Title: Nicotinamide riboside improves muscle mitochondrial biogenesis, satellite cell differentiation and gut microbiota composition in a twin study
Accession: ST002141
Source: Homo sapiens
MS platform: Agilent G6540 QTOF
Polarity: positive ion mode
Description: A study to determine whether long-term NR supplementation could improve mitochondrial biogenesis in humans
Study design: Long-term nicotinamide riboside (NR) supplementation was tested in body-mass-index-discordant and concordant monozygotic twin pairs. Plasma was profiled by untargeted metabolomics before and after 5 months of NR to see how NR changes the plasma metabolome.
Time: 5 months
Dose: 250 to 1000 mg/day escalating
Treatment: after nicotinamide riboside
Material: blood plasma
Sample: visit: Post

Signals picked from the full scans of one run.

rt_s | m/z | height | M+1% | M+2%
5 | 498.400 | 5.3e2 | - | -
5 | 392.247 | 3.4e2 | - | -
5 | 382.379 | 6.2e2 | - | -
5 | 126.111 | 4.0e2 | - | -
6 | 347.311 | 3.6e2 | - | -
7 | 440.378 | 6.2e2 | - | -
8 | 167.119 | 4.1e2 | - | -
8 | 394.316 | 4.0e2 | - | -
8 | 226.123 | 4.0e2 | - | -
8 | 542.431 | 3.6e2 | - | -
9 | 224.128 | 5.7e2 | - | -
9 | 452.358 | 5.0e2 | - | -
9 | 680.511 | 3.4e2 | - | -
9 | 206.192 | 6.0e2 | - | -
9 | 352.310 | 4.7e2 | - | -
9 | 167.153 | 4.0e2 | - | -
9 | 128.079 | 3.5e2 | - | -
9 | 369.348 | 3.5e2 | - | -
10 | 372.276 | 5.1e2 | - | -
10 | 302.305 | 3.8e2 | - | -
10 | 164.143 | 6.8e2 | - | -
10 | 255.205 | 3.3e2 | - | -
11 | 350.293 | 6.3e2 | - | -
11 | 300.290 | 4.0e2 | - | -
12 | 352.319 | 4.8e2 | - | -
12 | 141.102 | 4.4e2 | - | -
12 | 372.347 | 3.9e2 | - | -
12 | 199.180 | 6.8e2 | - | -
12 | 89.060 | 5.7e2 | - | -
12 | 164.127 | 4.9e2 | - | -
12 | 542.427 | 4.4e2 | - | -
13 | 290.285 | 6.5e2 | - | -
13 | 289.292 | 5.7e2 | - | -
13 | 111.055 | 5.7e2 | - | -
13 | 172.096 | 5.0e2 | - | -
13 | 206.190 | 4.7e2 | - | -
13 | 256.227 | 4.7e2 | - | -
13 | 239.205 | 3.9e2 | - | -
13 | 328.913 | 3.7e2 | - | -
13 | 309.297 | 7.4e2 | - | -
13 | 272.258 | 5.6e2 | - | -
13 | 211.167 | 4.9e2 | - | -
13 | 370.905 | 4.8e2 | - | -
13 | 432.280 | 4.5e2 | - | -
13 | 134.078 | 4.3e2 | - | -
13 | 398.370 | 4.3e2 | - | -
14 | 244.262 | 6.4e2 | - | -
14 | 440.386 | 5.6e2 | - | -
14 | 229.098 | 3.4e2 | - | -
15 | 171.149 | 5.5e2 | - | -
15 | 138.102 | 6.1e2 | - | -
15 | 355.877 | 5.8e2 | - | -
15 | 508.581 | 4.1e2 | - | -
15 | 197.130 | 3.8e2 | - | -
16 | 170.961 | 4.8e2 | - | -
16 | 224.175 | 4.0e2 | - | -
16 | 344.225 | 6.4e2 | - | -
16 | 484.385 | 5.5e2 | - | -
16 | 645.498 | 4.6e2 | - | -
16 | 235.134 | 4.2e2 | - | -
16 | 227.214 | 3.5e2 | - | -
16 | 346.129 | 3.4e2 | - | -
17 | 237.232 | 6.9e2 | - | -
17 | 224.131 | 5.8e2 | - | -
17 | 369.346 | 5.7e2 | - | -
17 | 566.568 | 5.1e2 | - | -
17 | 181.169 | 5.0e2 | - | -
17 | 703.536 | 4.1e2 | - | -
17 | 208.134 | 4.1e2 | - | -
17 | 126.111 | 3.8e2 | - | -
18 | 256.176 | 4.6e2 | - | -
18 | 313.328 | 3.5e2 | - | -
18 | 428.381 | 6.4e2 | - | -
18 | 64.015 | 3.7e2 | - | -
18 | 149.114 | 3.6e2 | - | -
19 | 251.187 | 7.6e2 | - | -
19 | 109.075 | 7.4e2 | - | -
19 | 454.373 | 6.7e2 | - | -
19 | 125.071 | 6.5e2 | - | -
19 | 244.263 | 5.1e2 | - | -
19 | 142.961 | 5.0e2 | - | -
19 | 924.011 | 5.0e2 | - | -
19 | 688.513 | 4.3e2 | - | -
19 | 383.397 | 4.0e2 | - | -
20 | 214.181 | 7.4e2 | - | -
20 | 344.232 | 5.0e2 | - | -
20 | 302.917 | 4.5e2 | - | -
20 | 196.125 | 3.5e2 | - | -
20 | 396.334 | 6.7e2 | - | -
20 | 716.547 | 4.6e2 | - | -
20 | 133.104 | 3.6e2 | - | -
20 | 238.188 | 3.5e2 | - | -
21 | 349.293 | 5.9e2 | - | -
21 | 186.123 | 3.7e2 | - | -
21 | 158.080 | 3.4e2 | - | -
21 | 396.902 | 6.7e2 | - | -
21 | 234.098 | 5.3e2 | - | -
21 | 142.094 | 4.4e2 | - | -
21 | 406.200 | 4.0e2 | - | -
21 | 210.156 | 3.8e2 | - | -
